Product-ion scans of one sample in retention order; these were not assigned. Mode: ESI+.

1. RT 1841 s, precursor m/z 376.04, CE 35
intense: 307.96.

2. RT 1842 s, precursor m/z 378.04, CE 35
intense: 309.97.

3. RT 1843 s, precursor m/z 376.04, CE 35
intense: 307.98.

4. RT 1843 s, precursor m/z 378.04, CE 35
intense: 309.96.

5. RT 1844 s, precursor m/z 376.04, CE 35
intense: 307.97.

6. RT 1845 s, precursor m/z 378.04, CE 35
intense: 309.98.

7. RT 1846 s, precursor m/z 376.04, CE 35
intense: 307.97.

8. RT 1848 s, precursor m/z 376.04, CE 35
intense: 307.98.

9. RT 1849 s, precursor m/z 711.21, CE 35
intense: 369.23	387.03	513.20	530.44	531.32	548.36	549.21	667.21	692.56	693.30.

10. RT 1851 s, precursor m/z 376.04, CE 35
intense: 307.95.

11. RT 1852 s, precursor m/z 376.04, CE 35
intense: 307.97.

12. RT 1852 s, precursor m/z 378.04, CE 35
intense: 309.95.

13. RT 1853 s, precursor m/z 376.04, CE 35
intense: 307.97.

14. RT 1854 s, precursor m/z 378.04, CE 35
intense: 309.97.

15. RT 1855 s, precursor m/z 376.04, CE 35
intense: 307.97.

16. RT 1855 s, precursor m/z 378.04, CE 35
intense: 309.98.

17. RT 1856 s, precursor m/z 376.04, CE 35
intense: 307.98.

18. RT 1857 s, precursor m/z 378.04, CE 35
intense: 309.96.

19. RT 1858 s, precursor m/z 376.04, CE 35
intense: 307.98.

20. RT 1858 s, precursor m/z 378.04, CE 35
intense: 309.99.

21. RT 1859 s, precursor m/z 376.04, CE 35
intense: 307.97.

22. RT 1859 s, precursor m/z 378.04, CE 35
intense: 309.97.

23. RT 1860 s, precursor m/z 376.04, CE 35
intense: 307.97.

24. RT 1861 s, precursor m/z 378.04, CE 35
intense: 309.99.

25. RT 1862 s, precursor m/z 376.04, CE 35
intense: 307.96.

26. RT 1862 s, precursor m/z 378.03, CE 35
intense: 309.96.

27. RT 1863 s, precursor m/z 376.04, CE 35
intense: 307.98.

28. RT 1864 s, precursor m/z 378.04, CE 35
intense: 309.98.

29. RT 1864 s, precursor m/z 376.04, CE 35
intense: 307.97.

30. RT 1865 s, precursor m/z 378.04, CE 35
intense: 309.93.

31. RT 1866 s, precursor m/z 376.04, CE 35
intense: 307.96.

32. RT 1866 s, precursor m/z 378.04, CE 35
intense: 310.00.

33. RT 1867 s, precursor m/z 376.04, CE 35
intense: 307.95.

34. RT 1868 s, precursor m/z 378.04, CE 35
intense: 309.97.

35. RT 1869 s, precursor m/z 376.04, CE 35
intense: 307.96.

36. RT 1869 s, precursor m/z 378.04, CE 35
intense: 309.98.

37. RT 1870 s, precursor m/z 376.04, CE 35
intense: 307.98.

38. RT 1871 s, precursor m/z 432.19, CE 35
moderate: 163.10	289.05	378.90	414.79. intense: 306.92	396.96.

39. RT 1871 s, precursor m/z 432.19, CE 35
moderate: 163.07	288.97	378.93	414.68. intense: 306.91	396.97.

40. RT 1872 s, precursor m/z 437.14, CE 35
faint: 329.19	335.14	376.37. moderate: 293.15	419.14. intense: 375.17	377.15.

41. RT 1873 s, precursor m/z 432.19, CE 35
moderate: 163.00	289.01	378.93	414.75. intense: 306.91	396.94.

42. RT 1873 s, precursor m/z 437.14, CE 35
faint: 335.17. moderate: 293.12	329.19	419.17. intense: 375.19	377.13.

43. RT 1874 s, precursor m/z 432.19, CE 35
faint: 379.10. moderate: 163.00	289.06	414.73. intense: 306.94	396.95.

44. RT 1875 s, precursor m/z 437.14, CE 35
faint: 329.16	335.22. moderate: 293.22	419.12. intense: 375.18	377.09.

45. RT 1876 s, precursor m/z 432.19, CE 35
moderate: 162.99	289.01	378.99	414.70. intense: 306.93	396.97.

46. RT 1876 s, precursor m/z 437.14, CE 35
faint: 329.20. moderate: 293.13	335.12	419.17. intense: 375.15	377.12.

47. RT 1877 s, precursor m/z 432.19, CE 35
faint: 378.95	413.99. moderate: 162.99	288.99	414.74. intense: 306.92	396.98.

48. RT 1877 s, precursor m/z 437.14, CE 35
faint: 329.16	335.20. moderate: 293.12	419.26. intense: 375.16	377.11.

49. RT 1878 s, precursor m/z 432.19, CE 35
faint: 306.43	379.04	414.11. moderate: 163.10	289.03	414.80. intense: 307.09	396.98.

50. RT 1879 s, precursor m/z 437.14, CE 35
faint: 329.13	335.09. moderate: 293.22	419.16. intense: 375.16	377.12.

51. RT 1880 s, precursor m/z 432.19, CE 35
faint: 414.15. moderate: 163.03	288.92	379.05	414.86. intense: 306.99	396.96.

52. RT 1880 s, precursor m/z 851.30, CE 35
moderate: 293.14	647.12	819.32. intense: 335.08	353.04	393.02	437.00	689.13	706.97	791.07.

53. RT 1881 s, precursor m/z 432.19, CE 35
faint: 379.01. moderate: 163.08	288.96	414.84. intense: 306.94	396.98.

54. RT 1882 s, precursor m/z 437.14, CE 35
faint: 329.08	335.17. moderate: 293.20	419.16. intense: 375.15	377.11.

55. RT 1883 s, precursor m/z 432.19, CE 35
moderate: 163.06	288.97	378.89	414.74. intense: 306.92	396.99.

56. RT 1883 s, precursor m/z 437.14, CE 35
faint: 329.12	376.31. moderate: 293.14	335.20	419.16. intense: 375.18	377.23.

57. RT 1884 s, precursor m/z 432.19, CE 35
faint: 379.09	414.13. moderate: 163.03	288.99	306.48	414.78. intense: 307.11	396.97.

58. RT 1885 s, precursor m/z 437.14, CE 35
faint: 329.15	335.14. moderate: 293.14	419.16. intense: 375.16	377.11.

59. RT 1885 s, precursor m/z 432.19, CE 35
faint: 379.02. moderate: 162.99	288.94	414.85. intense: 306.91	396.96.

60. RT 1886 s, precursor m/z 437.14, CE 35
faint: 329.17	335.11. moderate: 293.13	419.19. intense: 375.17	377.12.

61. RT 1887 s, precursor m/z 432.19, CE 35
faint: 379.06. moderate: 163.09	289.01	414.70. intense: 306.94	396.98.

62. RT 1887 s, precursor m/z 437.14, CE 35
faint: 329.11	335.22. moderate: 293.12	419.20. intense: 375.17	377.12.

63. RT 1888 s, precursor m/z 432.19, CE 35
faint: 378.95	413.95. moderate: 163.06	289.05	414.81. intense: 306.90	396.95.

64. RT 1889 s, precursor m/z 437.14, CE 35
faint: 329.11	335.14. moderate: 293.14	419.17. intense: 375.17	377.10.

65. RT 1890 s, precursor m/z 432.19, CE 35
faint: 306.31. moderate: 163.00	289.03	378.92	414.74. intense: 306.95	397.02.

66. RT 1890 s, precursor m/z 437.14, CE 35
faint: 329.17	335.22	393.25. moderate: 293.13	419.12. intense: 375.21	377.17.

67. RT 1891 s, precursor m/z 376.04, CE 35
intense: 307.99.

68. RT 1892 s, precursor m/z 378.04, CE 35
intense: 309.96.

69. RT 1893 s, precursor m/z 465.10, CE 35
intense: 303.10.

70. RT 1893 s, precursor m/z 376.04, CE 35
intense: 307.95.

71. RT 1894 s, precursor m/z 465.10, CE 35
intense: 303.09.

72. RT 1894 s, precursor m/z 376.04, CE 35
intense: 307.96.

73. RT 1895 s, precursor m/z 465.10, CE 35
intense: 303.08.

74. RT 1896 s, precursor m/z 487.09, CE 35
faint: 335.08	459.21	469.35. intense: 185.05	325.09.

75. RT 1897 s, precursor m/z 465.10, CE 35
intense: 303.09.

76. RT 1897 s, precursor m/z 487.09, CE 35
faint: 335.18	405.66	443.36	469.19. moderate: 459.19. intense: 185.11	325.09.

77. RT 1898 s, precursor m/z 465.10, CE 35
intense: 303.12.

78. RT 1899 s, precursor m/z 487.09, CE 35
faint: 324.04	405.58	443.27	469.24. moderate: 335.14	459.16. intense: 185.04	325.04.

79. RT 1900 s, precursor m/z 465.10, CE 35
intense: 303.08.

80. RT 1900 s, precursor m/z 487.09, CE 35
faint: 337.09	443.37	459.22	469.31. moderate: 335.10. intense: 185.13	325.12.

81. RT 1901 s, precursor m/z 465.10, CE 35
intense: 303.11.

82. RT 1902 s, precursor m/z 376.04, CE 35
intense: 307.99.

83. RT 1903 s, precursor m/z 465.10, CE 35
intense: 303.09.

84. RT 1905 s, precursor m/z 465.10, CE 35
intense: 303.09.

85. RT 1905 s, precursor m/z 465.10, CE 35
intense: 303.08.

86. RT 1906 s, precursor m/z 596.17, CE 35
faint: 542.10	559.45. moderate: 432.11	434.14	560.27	578.17. intense: 287.13	288.18	449.08	450.05.

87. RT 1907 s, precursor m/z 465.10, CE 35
intense: 303.08.

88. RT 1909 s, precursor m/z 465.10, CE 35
intense: 303.11.

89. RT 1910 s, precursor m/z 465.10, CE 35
intense: 303.12.

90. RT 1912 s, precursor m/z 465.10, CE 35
intense: 303.09.

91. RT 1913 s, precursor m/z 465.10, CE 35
intense: 303.11.

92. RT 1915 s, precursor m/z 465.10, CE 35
intense: 303.09.

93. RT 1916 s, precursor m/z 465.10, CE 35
intense: 303.11.

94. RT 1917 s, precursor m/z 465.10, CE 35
intense: 303.10.

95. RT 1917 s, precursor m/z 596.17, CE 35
moderate: 348.36	434.20	552.33	577.44. intense: 287.17	288.18	449.27	450.20	560.17	578.22.

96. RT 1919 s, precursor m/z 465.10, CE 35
intense: 303.11.

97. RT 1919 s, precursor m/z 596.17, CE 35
intense: 287.19	383.30	397.37	434.24	442.25	551.33	552.35	560.20	577.30	578.19.

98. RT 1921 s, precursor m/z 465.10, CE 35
intense: 303.10.

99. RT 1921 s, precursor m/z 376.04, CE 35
intense: 307.97.

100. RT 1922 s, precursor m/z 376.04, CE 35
intense: 307.98.

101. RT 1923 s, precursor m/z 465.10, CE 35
intense: 303.08.

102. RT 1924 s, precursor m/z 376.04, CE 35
intense: 307.94.

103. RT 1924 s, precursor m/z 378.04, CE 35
intense: 309.99.

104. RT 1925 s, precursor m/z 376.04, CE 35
intense: 308.00.

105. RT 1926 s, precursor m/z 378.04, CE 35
intense: 309.98.

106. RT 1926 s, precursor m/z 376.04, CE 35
intense: 307.97.

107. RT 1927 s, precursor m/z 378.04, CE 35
intense: 309.98.

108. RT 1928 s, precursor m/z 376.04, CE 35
intense: 307.99.

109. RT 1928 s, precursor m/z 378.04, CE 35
intense: 309.98.

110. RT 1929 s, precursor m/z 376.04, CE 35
intense: 307.97.

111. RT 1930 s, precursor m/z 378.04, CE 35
intense: 309.97.

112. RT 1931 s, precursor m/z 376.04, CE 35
intense: 307.99.

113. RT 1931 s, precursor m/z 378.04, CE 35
intense: 309.95.

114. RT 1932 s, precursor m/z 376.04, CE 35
intense: 307.96.

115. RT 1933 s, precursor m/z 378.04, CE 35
intense: 309.99.

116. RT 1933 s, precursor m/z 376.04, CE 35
intense: 307.94.

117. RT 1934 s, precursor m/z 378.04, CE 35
intense: 309.94.

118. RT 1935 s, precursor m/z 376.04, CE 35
intense: 307.97.

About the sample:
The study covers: Glycyrrhiza glabra, Glycyrrhiza pallidiflora, Glycyrrhiza uralensis
Acquired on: LTQ-FT (Thermo Fisher Scientific)
Sample: isolate: KDRI2022_SE34_GP0001; organism: Glycyrrhiza pallidiflora; tissue: leaf
Dataset: Comparison of leaf metabolits among Glycyrrhiza species
